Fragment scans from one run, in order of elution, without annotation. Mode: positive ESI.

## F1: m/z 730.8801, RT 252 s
peak_mz | Int.
---: | ---:
187.146 | 999
188.149 | 138
215.142 | 635
226.120 | 181
330.164 | 210
339.198 | 158
387.185 | 130
504.280 | 911
505.279 | 173
567.312 | 160
727.388 | 317
727.730 | 737
728.061 | 435
728.735 | 185

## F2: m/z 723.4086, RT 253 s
peak_mz | Int.
---: | ---:
120.081 | 84
187.145 | 999
188.146 | 70
215.140 | 574
229.153 | 92
316.154 | 55
330.171 | 107
436.768 | 75
644.228 | 55
694.393 | 53
712.735 | 57
713.752 | 69
720.336 | 54
721.400 | 68

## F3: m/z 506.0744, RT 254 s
peak_mz | Int.
---: | ---:
110.071 | 151
129.103 | 310
143.121 | 158
157.100 | 134
185.169 | 137
187.145 | 999
188.148 | 126
199.182 | 194
215.138 | 225
226.155 | 175
260.193 | 235
270.146 | 162
456.247 | 135
496.327 | 145

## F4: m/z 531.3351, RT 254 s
peak_mz | Int.
---: | ---:
101.072 | 141
109.100 | 135
129.104 | 461
185.095 | 222
187.147 | 999
199.181 | 309
215.141 | 335
227.168 | 123
272.171 | 162
286.136 | 153
428.278 | 128
488.348 | 142
490.285 | 186
528.348 | 135

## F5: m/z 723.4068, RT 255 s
peak_mz | Int.
---: | ---:
187.145 | 999
188.149 | 148
189.125 | 120
215.142 | 356
229.157 | 110
317.200 | 124
330.165 | 212
377.152 | 108
378.143 | 94
460.197 | 95
490.227 | 105
678.277 | 95
694.064 | 96
720.420 | 100

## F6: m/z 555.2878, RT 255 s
peak_mz | Int.
---: | ---:
120.081 | 276
121.086 | 200
166.087 | 110
203.104 | 98
213.160 | 269
229.160 | 109
248.136 | 142
259.109 | 367
276.135 | 999
277.135 | 192
279.170 | 299
313.147 | 95
389.218 | 204
484.356 | 105

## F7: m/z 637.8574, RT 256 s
peak_mz | Int.
---: | ---:
120.083 | 609
129.104 | 410
136.076 | 447
159.095 | 286
201.087 | 308
215.140 | 411
219.148 | 487
229.154 | 570
247.143 | 542
460.249 | 275
635.844 | 687
636.094 | 999
636.338 | 594
637.858 | 990

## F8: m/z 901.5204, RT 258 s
peak_mz | Int.
---: | ---:
201.084 | 108
215.139 | 136
415.219 | 501
500.298 | 172
510.295 | 173
528.303 | 655
529.308 | 249
613.383 | 132
641.383 | 469
642.396 | 111
657.337 | 226
770.431 | 420
771.422 | 137
901.523 | 999

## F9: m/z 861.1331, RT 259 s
peak_mz | Int.
---: | ---:
511.355 | 61
549.869 | 65
628.686 | 68
675.106 | 67
742.966 | 67
760.727 | 70
822.459 | 61
848.859 | 79
853.457 | 63
856.895 | 71
858.850 | 63
858.962 | 79
859.097 | 80
861.132 | 999

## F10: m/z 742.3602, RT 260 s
peak_mz | Int.
---: | ---:
120.087 | 273
246.900 | 396
330.168 | 441
417.247 | 246
466.059 | 241
480.190 | 241
558.224 | 266
648.257 | 364
689.317 | 271
712.230 | 237
733.862 | 370
736.147 | 233
739.665 | 295
742.356 | 999

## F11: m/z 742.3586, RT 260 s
peak_mz | Int.
---: | ---:
217.119 | 224
243.264 | 242
333.116 | 256
485.251 | 212
546.276 | 184
604.011 | 227
619.774 | 255
668.810 | 273
719.917 | 199
722.766 | 197
722.963 | 242
728.751 | 201
734.727 | 189
742.363 | 999

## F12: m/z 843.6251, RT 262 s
peak_mz | Int.
---: | ---:
369.702 | 121
630.877 | 103
636.570 | 138
710.342 | 110
721.549 | 110
725.080 | 121
778.088 | 139
781.650 | 124
794.895 | 146
840.407 | 168
840.696 | 211
841.116 | 112
841.423 | 146
843.624 | 999

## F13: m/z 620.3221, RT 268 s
peak_mz | Int.
---: | ---:
207.116 | 999
208.113 | 152
235.108 | 803
236.112 | 164
244.162 | 124
247.142 | 142
334.172 | 168
337.103 | 125
417.239 | 217
513.908 | 126
540.008 | 160
564.316 | 444
565.320 | 230
620.315 | 300

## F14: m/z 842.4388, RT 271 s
peak_mz | Int.
---: | ---:
276.138 | 302
279.167 | 191
389.218 | 173
680.357 | 100
689.861 | 62
703.377 | 85
705.374 | 83
746.404 | 93
751.391 | 64
759.901 | 192
760.402 | 196
833.429 | 82
839.372 | 64
842.439 | 999

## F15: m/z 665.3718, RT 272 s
peak_mz | Int.
---: | ---:
86.099 | 105
147.112 | 135
173.128 | 999
201.123 | 356
231.173 | 85
428.292 | 147
429.298 | 82
443.246 | 123
588.794 | 137
591.353 | 138
592.354 | 90
645.853 | 113
659.025 | 115
659.366 | 89

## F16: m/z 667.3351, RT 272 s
peak_mz | Int.
---: | ---:
121.089 | 121
136.076 | 95
159.091 | 103
173.128 | 999
174.132 | 87
201.125 | 135
202.119 | 86
213.085 | 173
312.153 | 96
355.241 | 137
372.206 | 89
428.281 | 147
591.356 | 202
636.839 | 111

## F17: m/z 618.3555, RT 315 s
peak_mz | Int.
---: | ---:
213.158 | 571
214.162 | 390
231.173 | 999
234.122 | 508
380.724 | 416
446.733 | 634
503.775 | 529
534.251 | 437
538.707 | 416
541.599 | 386
544.539 | 445
552.798 | 420
553.323 | 399
603.895 | 449

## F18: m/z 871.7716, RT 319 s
peak_mz | Int.
---: | ---:
86.104 | 93
175.090 | 204
203.082 | 154
260.104 | 185
345.192 | 233
373.187 | 185
442.275 | 99
504.227 | 268
552.622 | 94
798.395 | 98
805.233 | 98
831.897 | 94
869.431 | 97
871.777 | 999

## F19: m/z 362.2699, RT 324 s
peak_mz | Int.
---: | ---:
126.053 | 151
167.121 | 30
181.076 | 35
183.174 | 37
184.190 | 30
240.232 | 999
241.230 | 70
262.213 | 230
284.112 | 31
307.274 | 460
314.210 | 41
353.243 | 37
355.262 | 65
359.249 | 29

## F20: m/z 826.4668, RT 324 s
peak_mz | Int.
---: | ---:
234.127 | 199
306.145 | 206
365.278 | 846
434.242 | 480
482.357 | 318
483.360 | 268
519.237 | 182
547.326 | 363
673.894 | 156
707.578 | 228
740.424 | 150
759.480 | 246
769.418 | 148
826.469 | 999

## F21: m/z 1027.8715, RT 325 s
peak_mz | Int.
---: | ---:
240.232 | 253
241.237 | 29
343.296 | 999
343.403 | 12
344.297 | 235
345.302 | 16
346.302 | 10
365.278 | 27
685.581 | 458
686.584 | 161
687.584 | 51
707.564 | 22
734.902 | 11
756.891 | 13

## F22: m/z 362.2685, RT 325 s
peak_mz | Int.
---: | ---:
126.050 | 72
139.079 | 26
178.038 | 51
240.232 | 999
241.236 | 150
242.243 | 22
262.213 | 225
270.166 | 23
285.098 | 27
307.274 | 595
307.313 | 32
337.250 | 32
355.258 | 28
355.297 | 30

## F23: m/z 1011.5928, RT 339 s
peak_mz | Int.
---: | ---:
230.114 | 106
309.162 | 67
457.263 | 163
458.263 | 94
773.006 | 76
780.506 | 69
794.128 | 69
799.508 | 97
817.924 | 81
879.668 | 98
905.946 | 70
953.566 | 127
961.167 | 88
1011.588 | 999

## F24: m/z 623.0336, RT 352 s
peak_mz | Int.
---: | ---:
209.080 | 349
247.938 | 328
274.973 | 272
316.702 | 303
331.955 | 256
338.104 | 265
356.896 | 256
393.990 | 396
413.982 | 256
475.996 | 328
477.992 | 359
526.277 | 287
540.013 | 999
623.043 | 840

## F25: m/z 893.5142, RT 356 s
peak_mz | Int.
---: | ---:
229.155 | 999
230.166 | 124
456.292 | 63
485.271 | 73
605.549 | 62
623.351 | 77
632.799 | 64
755.415 | 84
793.429 | 109
811.489 | 73
843.504 | 67
849.469 | 112
868.519 | 93
891.931 | 66

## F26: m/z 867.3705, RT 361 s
peak_mz | Int.
---: | ---:
143.120 | 88
202.084 | 72
208.000 | 69
393.309 | 116
438.190 | 66
453.165 | 999
454.167 | 213
455.175 | 68
591.544 | 57
603.529 | 105
604.536 | 98
605.539 | 62
735.065 | 53
804.377 | 55

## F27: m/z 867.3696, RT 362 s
peak_mz | Int.
---: | ---:
120.081 | 90
136.081 | 113
202.089 | 151
258.155 | 106
259.101 | 187
371.337 | 171
393.305 | 712
437.196 | 270
438.191 | 101
453.171 | 999
454.169 | 242
455.167 | 207
605.544 | 115
731.373 | 106

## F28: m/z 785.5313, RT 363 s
peak_mz | Int.
---: | ---:
184.075 | 44
268.263 | 999
269.268 | 221
290.248 | 22
369.186 | 21
371.326 | 339
372.332 | 54
393.307 | 55
394.313 | 18
448.323 | 18
601.514 | 20
603.528 | 69
604.541 | 35
605.550 | 55

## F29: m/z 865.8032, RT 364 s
peak_mz | Int.
---: | ---:
168.044 | 92
372.181 | 75
393.310 | 177
394.309 | 130
437.193 | 80
453.168 | 999
454.166 | 250
504.167 | 122
603.537 | 167
604.541 | 171
605.548 | 151
606.563 | 70
742.065 | 69
840.791 | 74

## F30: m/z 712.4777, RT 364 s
peak_mz | Int.
---: | ---:
119.088 | 23
209.194 | 30
250.254 | 56
262.253 | 18
263.259 | 36
280.263 | 999
281.267 | 161
282.277 | 104
298.278 | 44
299.303 | 148
300.307 | 40
322.154 | 20
437.194 | 125
438.190 | 43

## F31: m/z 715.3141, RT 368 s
peak_mz | Int.
---: | ---:
173.003 | 71
280.265 | 71
298.272 | 88
299.302 | 71
413.239 | 66
437.187 | 84
490.277 | 74
594.985 | 67
608.667 | 77
656.802 | 78
667.961 | 72
698.100 | 67
710.338 | 65
715.314 | 999

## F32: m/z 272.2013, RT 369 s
peak_mz | Int.
---: | ---:
92.066 | 43
130.071 | 53
131.066 | 42
146.059 | 52
158.065 | 73
159.070 | 999
160.070 | 133
172.076 | 683
184.077 | 257
185.080 | 255
186.091 | 135
187.090 | 43
194.957 | 42
272.200 | 918

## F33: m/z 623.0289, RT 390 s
peak_mz | Int.
---: | ---:
181.096 | 52
195.061 | 36
271.071 | 43
282.282 | 68
283.280 | 65
307.929 | 39
321.197 | 41
322.270 | 999
323.273 | 329
364.340 | 45
440.073 | 39
482.716 | 36
546.038 | 39
623.024 | 51

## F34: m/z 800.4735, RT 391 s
peak_mz | Int.
---: | ---:
184.071 | 57
252.271 | 29
264.267 | 15
282.279 | 999
283.283 | 182
284.285 | 17
299.154 | 13
300.289 | 153
301.291 | 18
361.268 | 16
502.297 | 16
605.544 | 18
738.554 | 15
798.564 | 17

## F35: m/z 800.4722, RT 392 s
peak_mz | Int.
---: | ---:
102.075 | 26
164.008 | 26
184.075 | 201
252.266 | 44
282.278 | 999
283.285 | 191
300.287 | 144
300.371 | 32
301.299 | 38
398.237 | 25
603.763 | 27
605.547 | 33
663.852 | 27
798.494 | 35

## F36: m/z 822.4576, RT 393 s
peak_mz | Int.
---: | ---:
184.078 | 153
219.159 | 95
287.169 | 124
320.265 | 90
322.272 | 999
323.275 | 214
369.349 | 88
397.053 | 81
459.233 | 86
523.176 | 114
557.223 | 91
634.594 | 106
691.096 | 86
792.504 | 84

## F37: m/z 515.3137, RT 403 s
peak_mz | Int.
---: | ---:
104.109 | 346
146.985 | 33
184.071 | 28
240.099 | 20
313.271 | 106
459.247 | 999
460.250 | 79
478.259 | 44
478.331 | 106
479.330 | 26
485.775 | 81
486.281 | 19
496.338 | 19
515.311 | 183

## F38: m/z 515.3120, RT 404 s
peak_mz | Int.
---: | ---:
86.100 | 26
104.110 | 282
146.982 | 67
313.278 | 79
314.275 | 25
415.217 | 22
423.794 | 14
459.247 | 999
460.251 | 80
478.326 | 99
479.337 | 19
485.774 | 44
486.277 | 38
515.311 | 169

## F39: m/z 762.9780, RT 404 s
peak_mz | Int.
---: | ---:
104.110 | 125
339.296 | 170
459.245 | 98
496.334 | 329
515.305 | 144
518.319 | 999
519.326 | 201
523.388 | 95
526.833 | 94
577.522 | 356
578.521 | 148
579.532 | 149
717.263 | 94
746.370 | 86

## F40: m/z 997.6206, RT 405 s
peak_mz | Int.
---: | ---:
104.109 | 184
184.072 | 197
204.085 | 116
339.295 | 97
366.142 | 128
459.246 | 110
496.343 | 307
497.335 | 240
518.320 | 999
519.330 | 136
522.358 | 224
558.265 | 92
634.629 | 94
913.462 | 109

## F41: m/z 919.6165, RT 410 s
peak_mz | Int.
---: | ---:
109.107 | 99
339.285 | 440
343.214 | 124
397.271 | 109
398.275 | 113
422.297 | 218
440.317 | 880
442.320 | 122
462.299 | 91
480.307 | 999
481.319 | 216
482.356 | 568
483.362 | 104
741.472 | 130

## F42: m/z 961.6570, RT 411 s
peak_mz | Int.
---: | ---:
104.108 | 78
184.074 | 62
339.293 | 76
438.298 | 80
462.300 | 34
480.310 | 123
482.308 | 36
482.360 | 999
483.361 | 218
504.337 | 34
522.355 | 699
523.356 | 178
524.270 | 28
524.361 | 64

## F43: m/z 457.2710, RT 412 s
peak_mz | Int.
---: | ---:
120.965 | 51
176.992 | 76
192.957 | 52
266.288 | 130
270.930 | 35
284.295 | 106
285.302 | 36
308.944 | 40
337.280 | 30
364.971 | 69
417.238 | 999
421.291 | 36
433.203 | 76
451.214 | 146

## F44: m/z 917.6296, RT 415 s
peak_mz | Int.
---: | ---:
187.155 | 89
284.310 | 87
339.288 | 142
438.297 | 476
439.303 | 105
480.343 | 999
481.344 | 279
482.259 | 112
482.369 | 228
544.328 | 125
655.569 | 166
749.196 | 81
810.138 | 91
882.516 | 79

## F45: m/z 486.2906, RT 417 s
peak_mz | Int.
---: | ---:
87.105 | 57
95.087 | 75
98.991 | 60
104.106 | 54
146.112 | 58
155.013 | 56
173.025 | 59
182.043 | 59
184.074 | 192
313.274 | 999
314.276 | 259
324.193 | 53
334.308 | 109
445.269 | 143

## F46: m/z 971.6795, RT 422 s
peak_mz | Int.
---: | ---:
104.109 | 67
184.070 | 27
464.311 | 50
506.358 | 103
507.333 | 45
508.277 | 139
508.375 | 999
509.284 | 25
509.378 | 363
509.434 | 26
510.278 | 21
510.361 | 155
511.365 | 20
530.351 | 34

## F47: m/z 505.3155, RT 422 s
peak_mz | Int.
---: | ---:
86.099 | 39
104.109 | 999
125.001 | 88
181.029 | 25
184.074 | 380
185.080 | 17
216.065 | 14
240.099 | 35
334.306 | 21
365.305 | 95
366.305 | 43
367.315 | 14
459.224 | 29
490.367 | 31

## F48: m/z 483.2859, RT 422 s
peak_mz | Int.
---: | ---:
104.109 | 306
155.012 | 61
176.992 | 221
184.075 | 67
313.276 | 69
339.287 | 195
340.294 | 100
425.239 | 87
443.250 | 999
444.261 | 59
459.215 | 161
460.221 | 50
480.345 | 135
483.291 | 82

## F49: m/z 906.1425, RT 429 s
peak_mz | Int.
---: | ---:
184.072 | 153
283.018 | 143
435.509 | 100
452.322 | 81
627.530 | 999
628.533 | 259
629.552 | 313
630.553 | 88
631.556 | 164
764.076 | 92
813.758 | 89
902.529 | 105
904.439 | 83
906.135 | 373

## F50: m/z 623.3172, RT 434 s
peak_mz | Int.
---: | ---:
176.993 | 135
203.054 | 205
265.008 | 311
283.020 | 841
341.303 | 748
342.302 | 162
357.059 | 66
381.298 | 99
443.253 | 452
444.257 | 204
461.265 | 334
605.307 | 83
606.305 | 65
623.315 | 999

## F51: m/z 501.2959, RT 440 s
peak_mz | Int.
---: | ---:
195.002 | 40
326.954 | 23
341.305 | 113
342.304 | 22
364.968 | 28
381.293 | 20
443.253 | 121
461.262 | 999
462.264 | 87
477.225 | 24
477.543 | 16
495.242 | 26
496.236 | 23
501.298 | 21

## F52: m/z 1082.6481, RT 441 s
peak_mz | Int.
---: | ---:
245.014 | 24
341.310 | 148
342.309 | 85
464.312 | 199
465.325 | 84
482.323 | 999
482.384 | 47
483.323 | 281
484.334 | 63
504.305 | 124
505.316 | 38
534.400 | 23
975.010 | 25
986.584 | 26

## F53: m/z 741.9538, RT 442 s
peak_mz | Int.
---: | ---:
184.069 | 57
218.135 | 57
251.124 | 60
279.169 | 161
320.108 | 76
327.137 | 57
406.179 | 66
463.304 | 61
469.200 | 60
470.203 | 65
470.234 | 64
482.325 | 101
592.356 | 80
605.551 | 999

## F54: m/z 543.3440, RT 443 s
peak_mz | Int.
---: | ---:
104.109 | 388
146.981 | 38
341.302 | 42
342.313 | 20
373.194 | 17
443.248 | 28
487.278 | 999
488.283 | 112
506.286 | 21
506.360 | 63
507.367 | 17
513.802 | 24
514.305 | 37
543.341 | 113

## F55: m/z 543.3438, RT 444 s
peak_mz | Int.
---: | ---:
104.110 | 424
104.132 | 54
133.086 | 41
146.981 | 58
165.091 | 39
221.080 | 40
341.305 | 102
487.278 | 999
487.382 | 43
488.276 | 262
506.357 | 48
524.368 | 46
534.242 | 67
543.343 | 116

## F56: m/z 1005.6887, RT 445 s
peak_mz | Int.
---: | ---:
104.111 | 231
184.067 | 74
307.154 | 75
417.157 | 81
421.286 | 83
449.382 | 139
450.370 | 85
482.320 | 214
524.372 | 999
525.383 | 86
540.371 | 74
546.347 | 96
761.633 | 74
959.524 | 82

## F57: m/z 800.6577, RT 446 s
peak_mz | Int.
---: | ---:
184.076 | 999
185.079 | 55
203.087 | 33
293.333 | 34
341.296 | 30
367.314 | 32
449.387 | 31
516.329 | 30
529.707 | 43
605.560 | 79
619.525 | 35
735.956 | 33
798.405 | 29
800.660 | 79

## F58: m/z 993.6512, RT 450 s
peak_mz | Int.
---: | ---:
186.083 | 69
264.268 | 58
317.162 | 59
341.304 | 108
425.302 | 143
426.308 | 55
450.325 | 120
466.325 | 108
468.345 | 999
469.346 | 237
470.355 | 68
524.376 | 80
526.313 | 62
648.423 | 66

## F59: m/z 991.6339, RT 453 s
peak_mz | Int.
---: | ---:
294.318 | 41
312.326 | 38
341.303 | 109
342.308 | 25
421.272 | 46
448.316 | 53
466.329 | 999
467.333 | 280
468.337 | 24
508.295 | 25
524.369 | 102
525.366 | 29
526.312 | 133
527.314 | 49

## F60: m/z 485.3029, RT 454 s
peak_mz | Int.
---: | ---:
176.992 | 227
195.008 | 53
228.976 | 61
246.989 | 65
294.314 | 55
312.326 | 93
341.305 | 124
382.977 | 49
427.258 | 109
445.266 | 999
446.273 | 81
461.234 | 67
479.247 | 128
480.253 | 53

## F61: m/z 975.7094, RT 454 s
peak_mz | Int.
---: | ---:
86.100 | 12
104.109 | 45
312.329 | 16
466.337 | 17
508.375 | 159
509.378 | 42
510.289 | 97
510.391 | 999
511.296 | 34
511.393 | 304
511.460 | 13
512.399 | 32
630.594 | 16
908.563 | 12

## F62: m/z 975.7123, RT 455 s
peak_mz | Int.
---: | ---:
102.059 | 29
104.109 | 102
153.103 | 28
332.160 | 34
466.347 | 53
508.376 | 999
509.381 | 345
510.288 | 86
510.391 | 922
510.531 | 30
511.297 | 45
511.395 | 193
512.396 | 53
530.358 | 59

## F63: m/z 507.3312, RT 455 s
peak_mz | Int.
---: | ---:
86.099 | 75
104.109 | 999
105.112 | 31
125.003 | 149
181.026 | 210
184.074 | 696
185.077 | 47
240.099 | 325
241.108 | 33
294.316 | 27
367.314 | 46
461.267 | 14
490.362 | 14
492.370 | 20

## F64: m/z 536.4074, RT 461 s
peak_mz | Int.
---: | ---:
86.098 | 69
104.109 | 867
125.002 | 308
166.066 | 26
167.981 | 28
184.074 | 999
185.073 | 55
240.100 | 24
292.260 | 14
341.299 | 19
395.343 | 19
443.247 | 16
475.255 | 17
536.406 | 602

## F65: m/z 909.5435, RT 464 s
peak_mz | Int.
---: | ---:
177.116 | 77
184.076 | 339
186.083 | 88
261.034 | 108
283.020 | 999
292.113 | 80
341.302 | 113
460.049 | 89
579.314 | 77
627.543 | 197
629.545 | 204
631.564 | 185
651.516 | 79
909.539 | 352

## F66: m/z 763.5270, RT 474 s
peak_mz | Int.
---: | ---:
86.100 | 75
89.068 | 86
111.083 | 115
135.119 | 68
138.060 | 79
184.075 | 999
265.251 | 73
266.257 | 111
313.276 | 115
420.325 | 78
577.519 | 608
578.522 | 308
579.532 | 163
580.534 | 71

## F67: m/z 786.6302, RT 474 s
peak_mz | Int.
---: | ---:
109.106 | 29
184.073 | 181
265.252 | 31
267.272 | 37
337.276 | 46
339.291 | 187
340.289 | 52
352.285 | 46
354.308 | 30
603.534 | 400
604.534 | 124
605.549 | 999
606.553 | 109
643.617 | 31

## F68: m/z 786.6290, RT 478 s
peak_mz | Int.
---: | ---:
184.075 | 413
185.077 | 28
265.257 | 60
267.271 | 34
337.272 | 27
339.290 | 158
340.292 | 62
341.305 | 51
352.287 | 105
354.297 | 27
603.535 | 413
604.537 | 129
605.550 | 999
606.549 | 81

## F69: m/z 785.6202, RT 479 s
peak_mz | Int.
---: | ---:
121.101 | 48
183.212 | 46
184.074 | 816
208.000 | 52
265.262 | 46
337.271 | 73
339.288 | 402
340.297 | 53
341.299 | 56
603.532 | 979
604.534 | 330
605.546 | 999
643.597 | 44
645.620 | 85

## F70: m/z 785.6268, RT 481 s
peak_mz | Int.
---: | ---:
184.074 | 986
207.999 | 81
265.256 | 72
311.256 | 77
337.271 | 144
339.290 | 411
340.290 | 112
341.305 | 72
350.265 | 70
352.287 | 71
603.534 | 999
604.541 | 372
605.545 | 856
643.599 | 81

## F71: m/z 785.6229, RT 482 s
peak_mz | Int.
---: | ---:
184.073 | 999
265.252 | 64
267.268 | 80
337.275 | 112
339.289 | 437
340.298 | 126
341.304 | 152
446.336 | 146
603.534 | 989
604.538 | 351
605.550 | 837
641.588 | 114
643.603 | 64
645.614 | 76

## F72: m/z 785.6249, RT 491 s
peak_mz | Int.
---: | ---:
184.076 | 694
265.252 | 115
337.276 | 70
339.289 | 379
340.293 | 179
341.307 | 121
352.283 | 166
446.344 | 92
603.534 | 999
604.539 | 303
605.551 | 684
641.590 | 64
643.597 | 79
645.622 | 75

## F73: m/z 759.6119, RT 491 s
peak_mz | Int.
---: | ---:
184.075 | 999
185.075 | 113
313.278 | 256
335.332 | 165
339.290 | 693
340.292 | 160
365.310 | 123
367.319 | 126
393.293 | 114
577.517 | 753
615.571 | 298
616.577 | 150
617.576 | 268
619.589 | 133

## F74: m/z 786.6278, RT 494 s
peak_mz | Int.
---: | ---:
184.073 | 440
247.243 | 35
265.255 | 67
267.270 | 38
339.287 | 115
340.294 | 42
341.299 | 35
352.285 | 66
421.271 | 32
446.340 | 42
603.534 | 374
604.539 | 102
605.549 | 999
606.552 | 160

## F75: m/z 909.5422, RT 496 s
peak_mz | Int.
---: | ---:
95.086 | 154
184.073 | 738
204.093 | 114
283.018 | 999
301.098 | 98
341.303 | 207
627.518 | 130
628.532 | 213
629.555 | 224
630.572 | 115
631.556 | 165
649.509 | 353
907.525 | 104
909.552 | 456

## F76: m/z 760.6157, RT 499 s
peak_mz | Int.
---: | ---:
135.118 | 48
184.074 | 999
313.270 | 95
322.339 | 73
335.333 | 56
339.288 | 383
340.293 | 105
352.282 | 48
368.322 | 53
577.514 | 388
578.523 | 71
615.546 | 48
616.559 | 49
617.579 | 140

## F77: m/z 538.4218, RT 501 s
peak_mz | Int.
---: | ---:
86.101 | 33
104.109 | 758
105.114 | 60
125.002 | 254
141.064 | 23
166.063 | 39
176.989 | 23
181.030 | 38
184.075 | 999
185.077 | 37
240.098 | 22
520.413 | 31
536.405 | 79
538.419 | 563

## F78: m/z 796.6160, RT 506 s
peak_mz | Int.
---: | ---:
146.983 | 223
184.074 | 919
591.573 | 263
592.568 | 125
593.573 | 54
607.557 | 66
613.554 | 94
735.516 | 138
736.530 | 46
737.543 | 961
738.546 | 391
739.550 | 118
794.604 | 117
796.616 | 999

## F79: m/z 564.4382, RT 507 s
peak_mz | Int.
---: | ---:
86.098 | 98
97.104 | 36
104.109 | 975
105.113 | 93
125.002 | 197
181.026 | 54
184.074 | 999
185.079 | 45
186.078 | 30
240.102 | 59
502.346 | 27
546.422 | 21
562.420 | 100
564.436 | 941

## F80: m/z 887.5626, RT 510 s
peak_mz | Int.
---: | ---:
123.117 | 98
184.074 | 361
185.081 | 150
203.179 | 92
233.152 | 138
283.019 | 900
341.309 | 570
342.309 | 144
627.535 | 999
628.539 | 425
629.549 | 451
630.552 | 142
631.566 | 160
885.527 | 117

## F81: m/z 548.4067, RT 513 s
peak_mz | Int.
---: | ---:
98.984 | 96
109.104 | 116
119.087 | 205
155.011 | 69
198.054 | 55
262.253 | 78
374.377 | 999
375.382 | 233
392.386 | 388
393.394 | 96
472.352 | 77
473.354 | 55
546.388 | 172
548.399 | 76

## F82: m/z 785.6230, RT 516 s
peak_mz | Int.
---: | ---:
184.073 | 999
265.250 | 65
307.298 | 47
337.278 | 132
339.290 | 477
341.306 | 59
363.285 | 46
446.337 | 125
603.534 | 972
604.538 | 227
605.549 | 696
606.544 | 49
641.579 | 84
643.612 | 56

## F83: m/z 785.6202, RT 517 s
peak_mz | Int.
---: | ---:
137.136 | 57
184.074 | 896
204.084 | 57
265.256 | 74
267.270 | 85
339.288 | 593
340.290 | 115
352.287 | 64
446.340 | 132
603.532 | 999
604.537 | 253
605.546 | 748
642.593 | 55
643.598 | 135

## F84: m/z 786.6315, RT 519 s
peak_mz | Int.
---: | ---:
184.075 | 480
185.080 | 27
207.998 | 27
265.250 | 41
267.266 | 26
337.272 | 23
339.288 | 157
340.297 | 32
341.308 | 56
352.282 | 89
603.530 | 430
604.540 | 118
605.547 | 999
606.550 | 82

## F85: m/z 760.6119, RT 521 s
peak_mz | Int.
---: | ---:
184.075 | 999
313.272 | 96
337.275 | 98
339.288 | 474
340.288 | 162
367.316 | 93
393.292 | 66
577.519 | 679
578.526 | 137
579.512 | 94
615.571 | 66
617.585 | 250
618.579 | 88
619.599 | 70

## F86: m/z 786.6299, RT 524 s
peak_mz | Int.
---: | ---:
95.087 | 40
184.073 | 522
185.076 | 29
265.252 | 97
339.290 | 201
340.293 | 69
341.304 | 64
352.284 | 52
446.334 | 26
603.532 | 432
604.535 | 149
605.547 | 999
606.547 | 115
643.598 | 26

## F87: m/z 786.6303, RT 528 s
peak_mz | Int.
---: | ---:
184.075 | 576
185.077 | 28
265.251 | 56
267.272 | 45
339.289 | 148
341.306 | 46
352.283 | 26
421.276 | 32
446.340 | 39
603.532 | 425
604.539 | 159
605.548 | 999
606.556 | 110
644.600 | 34

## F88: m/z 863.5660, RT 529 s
peak_mz | Int.
---: | ---:
99.116 | 55
114.100 | 60
121.101 | 63
181.084 | 56
184.073 | 438
208.000 | 80
283.022 | 61
341.298 | 57
342.311 | 61
445.231 | 78
603.528 | 999
604.542 | 293
605.554 | 667
606.549 | 279

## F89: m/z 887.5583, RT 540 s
peak_mz | Int.
---: | ---:
184.077 | 999
185.082 | 105
203.180 | 115
283.023 | 320
341.303 | 225
627.532 | 464
628.531 | 363
629.542 | 277
630.536 | 86
883.725 | 81
884.737 | 142
885.585 | 65
885.749 | 67
887.555 | 136

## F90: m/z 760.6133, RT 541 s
peak_mz | Int.
---: | ---:
97.101 | 56
184.073 | 999
185.075 | 95
313.275 | 129
335.330 | 51
338.283 | 50
339.288 | 329
340.293 | 58
368.315 | 44
577.510 | 188
615.586 | 44
617.583 | 138
619.599 | 70
620.601 | 50

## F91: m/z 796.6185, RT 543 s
peak_mz | Int.
---: | ---:
86.099 | 76
146.983 | 260
184.075 | 999
185.077 | 34
591.570 | 225
592.574 | 69
613.553 | 105
735.527 | 99
736.531 | 50
737.545 | 791
738.548 | 330
739.550 | 82
794.604 | 63
796.616 | 552

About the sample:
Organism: Homo sapiens
Instrument: maXis
Material: sputum
Extract: ethyl acetate and methanol
Clinical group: cystic fibrosis
Method: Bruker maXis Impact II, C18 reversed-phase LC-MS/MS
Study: Longitudinal CF Sputum Samples
Keywords: Cystic Fibrosis
MassIVE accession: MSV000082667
